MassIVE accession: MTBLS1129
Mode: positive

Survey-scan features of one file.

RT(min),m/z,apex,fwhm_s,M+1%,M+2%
2.14,271.913,2.5e3,3,-,-
2.15,247.128,1.1e4,3,-,-
2.16,118.122,6.4e3,22,-,-
2.16,241.979,3.1e3,3,-,-
2.16,257.975,6.0e3,11,-,-
2.16,339.068,2.9e3,76,-,-
2.16,157.083,2.7e3,5,-,-
2.17,431.534,8.2e3,2,63,-
2.17,236.070,6.2e3,6,-,-
2.17,635.803,2.7e3,2,64,-
2.18,169.976,2.6e3,62,-,-
2.18,239.966,5.7e3,2,-,-
2.18,243.133,3.7e3,3,-,-
2.19,289.153,1.5e4,2,13,-
2.20,207.110,1.7e4,2,-,-
2.20,172.133,3.1e3,2,-,-
2.20,201.043,1.1e4,2,-,-
2.20,98.536,5.0e3,2,-,-
2.20,107.541,3.1e3,2,-,-
2.22,449.245,2.7e3,2,-,-
2.22,173.081,3.8e3,2,-,-
2.22,254.135,3.7e3,3,-,-
2.23,417.244,7.0e3,2,23,-
2.23,365.211,3.9e3,2,39,-
2.23,436.224,3.1e3,3,-,-
2.23,145.003,2.6e3,5,-,-
2.23,137.970,2.4e3,24,-,-
2.24,485.360,3.6e3,3,-,-
2.25,239.969,6.2e3,3,-,-
2.25,420.257,2.9e3,2,-,-
2.26,236.995,3.7e3,3,-,-
2.26,457.914,2.4e3,3,-,-
2.27,255.945,1.3e4,12,-,-
2.27,70.013,5.8e3,99,-,-
2.27,236.073,5.5e3,6,-,-
2.27,304.177,2.6e3,3,28,-
2.27,186.033,2.6e3,7,-,-
2.27,213.112,2.4e3,3,-,-
2.27,229.152,3.9e3,2,-,-
2.27,195.958,2.4e3,3,-,-
2.28,202.013,5.3e3,113,-,-
2.28,216.089,2.6e3,4,-,-
2.28,171.992,2.5e3,96,-,-
2.28,181.071,5.0e3,2,-,-
2.29,500.921,2.4e3,2,91,-
2.29,277.117,7.6e3,2,-,-
2.29,89.507,3.5e3,71,-,-
2.29,258.169,2.9e3,2,-,-
2.30,239.149,1.4e4,2,11,-
2.30,145.076,7.1e3,2,-,-
2.30,201.112,4.6e3,2,-,-
2.30,129.979,4.0e3,31,-,-
2.30,353.218,3.0e3,4,-,-
2.30,136.062,1.9e4,2,6,-
2.30,360.018,9.4e3,3,13,45
2.30,320.079,5.2e3,3,-,-
2.30,515.938,2.5e3,2,99,-
2.31,271.916,2.8e3,3,-,-
2.31,147.035,3.4e3,27,-,-
2.31,524.959,3.0e3,2,-,-
2.31,255.010,2.8e3,9,-,-
2.31,569.315,2.5e3,2,-,-
2.32,394.223,2.8e3,2,-,-
2.32,569.068,2.5e3,2,-,-
2.32,241.976,2.7e3,2,-,-
2.32,334.139,2.5e3,3,-,-
2.32,448.241,2.4e3,2,-,-
2.33,177.955,4.8e3,3,-,-
2.33,491.711,3.0e3,2,53,-
2.33,347.222,2.8e3,2,-,-
2.33,472.738,2.6e3,3,56,-
2.33,229.152,1.1e4,2,-,-
2.33,166.122,7.9e3,2,13,-
2.33,302.193,4.1e3,3,-,-
2.33,160.076,3.3e3,2,-,-
2.34,170.058,1.9e4,2,10,-
2.34,159.091,1.2e4,2,-,-
2.34,132.080,1.2e4,2,-,-
2.34,115.053,1.2e4,2,-,-
2.34,117.057,1.1e4,2,-,-
2.34,289.049,1.0e4,2,-,-
2.34,130.065,8.0e3,2,13,-
2.34,142.065,6.4e3,2,-,-
2.34,227.078,5.6e3,2,-,-
2.34,306.039,4.6e3,2,-,-
2.34,373.001,4.2e3,3,-,-
2.34,145.083,4.0e3,1,-,-
2.34,133.087,3.6e3,2,-,-
2.34,631.813,3.5e3,3,-,-
2.34,284.071,3.1e3,2,-,-
2.34,505.653,3.0e3,3,-,-
2.34,302.078,2.4e3,2,-,-
2.34,622.328,1.7e4,3,7,-
2.34,622.074,1.4e4,2,79,-
2.34,498.063,9.5e3,2,-,-
2.34,497.863,6.6e3,2,-,-
2.34,622.827,6.2e3,2,-,-
2.34,505.853,3.4e3,2,-,-
2.34,498.463,3.3e3,3,-,-
2.34,631.560,3.2e3,3,102,-
